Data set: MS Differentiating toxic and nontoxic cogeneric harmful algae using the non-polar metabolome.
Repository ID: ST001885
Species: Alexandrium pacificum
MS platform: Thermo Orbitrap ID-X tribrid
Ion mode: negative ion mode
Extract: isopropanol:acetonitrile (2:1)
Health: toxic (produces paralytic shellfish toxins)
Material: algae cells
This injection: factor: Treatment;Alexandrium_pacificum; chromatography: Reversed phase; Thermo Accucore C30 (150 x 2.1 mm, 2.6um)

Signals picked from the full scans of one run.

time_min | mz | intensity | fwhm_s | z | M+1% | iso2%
1.38 | 536.345 | 3.5e5 | 8 | - | - | -
1.38 | 387.275 | 3.3e5 | 14 | - | - | -
1.38 | 523.329 | 2.0e5 | 11 | - | - | -
1.39 | 507.337 | 1.8e5 | 3 | - | - | -
1.40 | 557.287 | 4.4e5 | 7 | - | - | -
1.40 | 833.403 | 2.9e5 | 8 | 1 | 48 | -
1.41 | 199.805 | 6.3e5 | 3 | - | - | -
1.41 | 415.249 | 2.8e5 | 11 | - | - | -
1.42 | 463.271 | 9.2e5 | 13 | 1 | 28 | -
1.42 | 545.254 | 4.6e5 | 7 | 1 | 36 | 21
1.42 | 293.213 | 4.5e5 | 7 | 1 | 18 | -
1.42 | 172.832 | 4.1e5 | 11 | - | - | -
1.42 | 1127.724 | 2.7e5 | 4 | 1 | 62 | -
1.42 | 509.276 | 2.4e5 | 9 | - | - | -
1.42 | 469.237 | 2.0e5 | 10 | - | - | -
1.42 | 329.270 | 1.8e5 | 10 | - | - | -
1.42 | 323.169 | 1.6e5 | 15 | - | - | -
1.43 | 395.280 | 7.6e5 | 22 | 1 | 26 | -
1.43 | 411.275 | 5.8e5 | 39 | - | - | -
1.43 | 337.238 | 4.1e5 | 12 | 1 | 24 | -
1.43 | 357.264 | 3.8e5 | 20 | - | - | -
1.43 | 277.145 | 3.0e5 | 7 | - | - | -
1.43 | 275.169 | 2.4e5 | 8 | - | - | -
1.43 | 317.212 | 1.7e5 | 9 | - | - | -
1.43 | 461.255 | 1.5e5 | 9 | - | - | -
1.43 | 822.455 | 1.4e5 | 6 | - | - | -
1.43 | 835.467 | 1.4e5 | 7 | - | - | -
1.44 | 481.318 | 3.7e5 | 42 | - | - | -
1.44 | 401.291 | 3.3e5 | 9 | 1 | 21 | -
1.44 | 428.310 | 2.5e5 | 13 | - | - | -
1.44 | 623.268 | 2.4e5 | 8 | - | - | -
1.44 | 597.364 | 2.2e5 | 59 | - | - | -
1.44 | 313.175 | 1.4e5 | 3 | - | - | -
1.44 | 249.150 | 1.4e5 | 3 | - | - | -
1.45 | 291.197 | 5.8e5 | 9 | 1 | 22 | -
1.46 | 821.452 | 3.6e5 | 4 | - | - | -
1.46 | 745.436 | 2.4e5 | 8 | - | - | -
1.47 | 229.181 | 2.4e5 | 11 | - | - | -
1.47 | 747.372 | 1.4e5 | 8 | - | - | -
1.48 | 415.318 | 1.5e5 | 6 | - | - | -
1.49 | 326.187 | 9.5e5 | 15 | 1 | 8 | -
1.49 | 313.175 | 2.0e5 | 4 | - | - | -
1.49 | 612.953 | 5.0e5 | 11 | - | - | -
1.49 | 585.364 | 2.6e5 | 47 | - | - | -
1.49 | 533.209 | 2.4e5 | 9 | - | - | -
1.49 | 477.323 | 1.5e5 | 12 | - | - | -
1.49 | 535.206 | 1.4e5 | 12 | - | - | -
1.50 | 279.164 | 2.4e5 | 8 | - | - | -
1.51 | 580.349 | 5.6e5 | 8 | 1 | 31 | -
1.51 | 559.303 | 3.8e5 | 7 | - | - | -
1.51 | 499.329 | 3.8e5 | 46 | - | - | -
1.51 | 695.456 | 2.5e5 | 7 | 1 | 45 | -
1.51 | 709.472 | 1.8e5 | 7 | - | - | -
1.51 | 729.441 | 1.6e5 | 9 | - | - | -
1.51 | 407.280 | 1.5e5 | 12 | - | - | -
1.51 | 609.364 | 1.4e5 | 19 | - | - | -
1.52 | 195.811 | 6.7e5 | 4 | - | - | -
1.52 | 823.468 | 4.3e5 | 6 | 1 | 48 | -
1.52 | 419.221 | 1.7e5 | 9 | - | - | -
1.52 | 483.206 | 1.6e5 | 11 | - | - | -
1.53 | 289.181 | 3.6e5 | 6 | 1 | 20 | -
1.53 | 547.269 | 3.2e5 | 7 | - | - | -
1.53 | 671.349 | 2.2e5 | 6 | 1 | 38 | -
1.53 | 772.504 | 1.7e5 | 7 | - | - | -
1.54 | 625.284 | 1.8e5 | 7 | - | - | -
1.55 | 556.349 | 2.2e5 | 5 | - | - | -
1.55 | 200.859 | 1.8e5 | 22 | - | - | -
1.55 | 487.328 | 1.8e5 | 15 | - | - | -
1.55 | 721.365 | 1.5e5 | 8 | - | - | -
1.55 | 508.341 | 1.4e5 | 4 | - | - | -
1.56 | 243.197 | 1.8e5 | 8 | - | - | -
1.57 | 544.745 | 1.7e5 | 5 | - | - | -
1.58 | 500.332 | 2.0e5 | 9 | - | - | -
1.58 | 881.418 | 1.9e5 | 8 | - | - | -
1.58 | 446.313 | 1.9e5 | 8 | - | - | -
1.59 | 481.258 | 1.7e5 | 9 | - | - | -
1.59 | 540.749 | 1.5e5 | 7 | 2 | 88 | -
1.60 | 542.747 | 2.1e5 | 6 | - | - | -
1.61 | 463.217 | 4.3e5 | 5 | 1 | 24 | -
1.61 | 869.418 | 1.5e5 | 11 | 1 | 61 | -
1.61 | 643.315 | 1.4e5 | 6 | - | - | -
1.64 | 295.228 | 2.3e5 | 8 | - | - | -
1.64 | 415.307 | 1.6e5 | 27 | - | - | -
1.65 | 359.222 | 2.4e5 | 15 | - | - | -
1.65 | 624.238 | 1.5e5 | 8 | - | - | -
1.66 | 341.212 | 5.3e5 | 10 | 1 | 23 | -
1.66 | 263.166 | 5.2e5 | 8 | - | - | -
1.66 | 293.213 | 2.3e5 | 8 | - | - | -
1.66 | 249.150 | 2.2e5 | 6 | - | - | -
1.66 | 618.960 | 1.6e5 | 6 | - | - | -
1.67 | 546.345 | 3.0e5 | 3 | - | - | -
1.67 | 391.001 | 1.4e5 | 22 | - | - | -
1.68 | 397.227 | 5.4e5 | 8 | 1 | 21 | -
1.68 | 299.259 | 1.8e5 | 8 | - | - | -
1.68 | 327.190 | 1.7e5 | 6 | - | - | -
1.68 | 469.279 | 1.4e5 | 8 | - | - | -
1.69 | 397.238 | 4.3e5 | 6 | 1 | 31 | -
1.69 | 283.228 | 1.5e5 | 12 | - | - | -
1.70 | 469.318 | 5.4e5 | 41 | - | - | -
1.70 | 674.352 | 4.2e5 | 7 | 1 | 45 | -
1.70 | 596.336 | 3.7e5 | 7 | - | - | -
1.70 | 435.312 | 2.4e5 | 7 | 1 | 39 | -
1.70 | 464.256 | 2.3e5 | 5 | - | - | -
1.70 | 328.257 | 1.8e5 | 10 | - | - | -
1.70 | 570.372 | 1.7e5 | 18 | - | - | -
1.70 | 351.254 | 1.4e5 | 25 | - | - | -
1.71 | 455.338 | 9.6e5 | 10 | 1 | 29 | -
1.71 | 371.280 | 9.1e5 | 9 | 1 | 27 | -
1.71 | 448.261 | 8.9e5 | 6 | 1 | 27 | -
1.71 | 425.291 | 7.3e5 | 46 | 1 | 33 | -
1.71 | 513.344 | 5.4e5 | 33 | 1 | 34 | -
1.71 | 788.975 | 4.4e5 | 6 | - | - | -
1.71 | 357.301 | 2.2e5 | 17 | - | - | -
1.71 | 547.348 | 2.2e5 | 4 | - | - | -
1.71 | 543.355 | 2.0e5 | 44 | - | - | -
1.71 | 411.254 | 1.9e5 | 5 | - | - | -
1.71 | 653.390 | 1.8e5 | 29 | - | - | -
1.71 | 365.248 | 1.5e5 | 4 | - | - | -
1.71 | 598.333 | 1.5e5 | 6 | - | - | -
1.71 | 685.416 | 1.5e5 | 32 | - | - | -
1.72 | 1167.732 | 7.3e5 | 5 | 1 | 80 | 34
1.72 | 457.318 | 5.9e5 | 13 | 1 | 29 | -
1.72 | 381.243 | 3.0e5 | 7 | - | - | -
1.72 | 557.369 | 2.8e5 | 17 | - | - | -
1.72 | 422.328 | 1.4e5 | 8 | - | - | -
1.73 | 439.307 | 9.6e5 | 18 | 1 | 32 | -
1.73 | 327.190 | 3.9e5 | 4 | - | - | -
1.73 | 465.323 | 3.3e5 | 24 | - | - | -
1.73 | 655.406 | 2.1e5 | 16 | 1 | 37 | -
1.73 | 357.207 | 2.1e5 | 4 | - | - | -
1.73 | 446.245 | 1.7e5 | 7 | - | - | -
1.73 | 452.279 | 1.6e5 | 6 | - | - | -
1.73 | 365.269 | 8.5e5 | 7 | 1 | 25 | -
1.73 | 886.551 | 8.2e5 | 5 | 1 | 65 | 14
1.73 | 441.253 | 3.7e5 | 5 | - | - | -
1.73 | 625.395 | 2.9e5 | 24 | - | - | -
1.73 | 451.307 | 2.6e5 | 39 | 1 | 34 | -
1.73 | 496.337 | 1.9e5 | 22 | - | - | -
1.73 | 526.348 | 1.7e5 | 31 | - | - | -
1.74 | 433.181 | 3.9e5 | 4 | - | - | -
1.74 | 571.385 | 3.5e5 | 19 | - | - | -
1.74 | 537.345 | 2.3e5 | 32 | - | - | -
1.74 | 683.401 | 1.9e5 | 7 | - | - | -
1.74 | 480.269 | 1.8e5 | 6 | - | - | -
1.74 | 768.427 | 1.5e5 | 4 | - | - | -
1.75 | 673.414 | 5.0e5 | 3 | 1 | 35 | -
1.75 | 569.369 | 4.7e5 | 17 | - | - | -
1.75 | 703.439 | 3.7e5 | 4 | 1 | 56 | -
1.75 | 567.353 | 2.2e5 | 46 | 1 | 41 | -
1.75 | 393.251 | 1.6e5 | 5 | - | - | -
1.75 | 323.190 | 1.5e5 | 6 | - | - | -
1.76 | 577.301 | 3.1e5 | 7 | 1 | 31 | -
1.76 | 485.280 | 3.1e5 | 4 | - | - | -
1.76 | 737.503 | 2.6e5 | 4 | - | - | -
1.76 | 421.220 | 2.2e5 | 4 | - | - | -
1.76 | 666.386 | 2.2e5 | 6 | 1 | 68 | -
1.76 | 393.228 | 2.1e5 | 7 | - | - | -
1.76 | 393.172 | 1.9e5 | 7 | - | - | -
1.76 | 681.477 | 1.9e5 | 4 | - | - | -
1.76 | 651.375 | 1.8e5 | 8 | - | - | -
1.76 | 447.148 | 1.8e5 | 4 | - | - | -
1.76 | 447.221 | 1.8e5 | 7 | - | - | -
1.76 | 749.503 | 1.7e5 | 4 | - | - | -
1.76 | 623.380 | 1.6e5 | 25 | - | - | -
1.76 | 415.249 | 1.5e5 | 5 | - | - | -
1.76 | 793.530 | 1.5e5 | 7 | - | - | -
1.76 | 751.519 | 1.4e5 | 5 | - | - | -
1.76 | 421.296 | 1.4e5 | 12 | - | - | -
1.77 | 559.312 | 4.1e5 | 6 | 1 | 30 | -
1.77 | 695.493 | 2.3e5 | 4 | 1 | 45 | -
1.77 | 504.147 | 1.9e5 | 4 | - | - | -
1.77 | 455.211 | 1.5e5 | 6 | - | - | -
1.77 | 807.546 | 1.4e5 | 6 | - | - | -
1.78 | 392.247 | 7.4e5 | 6 | - | - | -
1.78 | 168.836 | 4.4e5 | 4 | - | - | -
1.78 | 529.306 | 1.8e5 | 3 | - | - | -
1.78 | 707.378 | 1.7e5 | 4 | - | - | -
1.78 | 355.019 | 1.5e5 | 20 | - | - | -
1.78 | 571.294 | 1.4e5 | 7 | - | - | -
1.79 | 311.259 | 6.5e5 | 5 | 1 | 14 | -
1.79 | 170.833 | 6.0e5 | 4 | - | - | -
1.79 | 172.830 | 3.5e5 | 6 | - | - | -
1.79 | 250.145 | 3.1e5 | 5 | - | - | -
1.79 | 691.349 | 2.5e5 | 13 | 1 | 64 | -
1.79 | 200.859 | 1.9e5 | 6 | - | - | -
1.79 | 713.951 | 1.7e5 | 7 | - | - | -
1.79 | 481.227 | 1.7e5 | 5 | - | - | -
1.79 | 741.442 | 1.5e5 | 13 | - | - | -
1.80 | 353.215 | 5.2e5 | 5 | - | - | -
1.80 | 520.350 | 4.5e5 | 5 | 1 | 26 | -
1.80 | 653.301 | 1.6e5 | 12 | - | - | -
1.80 | 174.829 | 1.6e5 | 3 | - | - | -
1.80 | 314.242 | 1.4e5 | 10 | - | - | -
1.81 | 535.365 | 1.5e5 | 10 | - | - | -
1.82 | 719.365 | 2.3e5 | 6 | - | - | -
1.82 | 611.356 | 1.8e5 | 6 | - | - | -
1.82 | 697.417 | 1.5e5 | 39 | - | - | -
1.82 | 597.310 | 1.4e5 | 8 | - | - | -
1.83 | 353.215 | 7.9e5 | 4 | 1 | 18 | -
1.83 | 383.259 | 4.4e5 | 5 | 1 | 29 | -
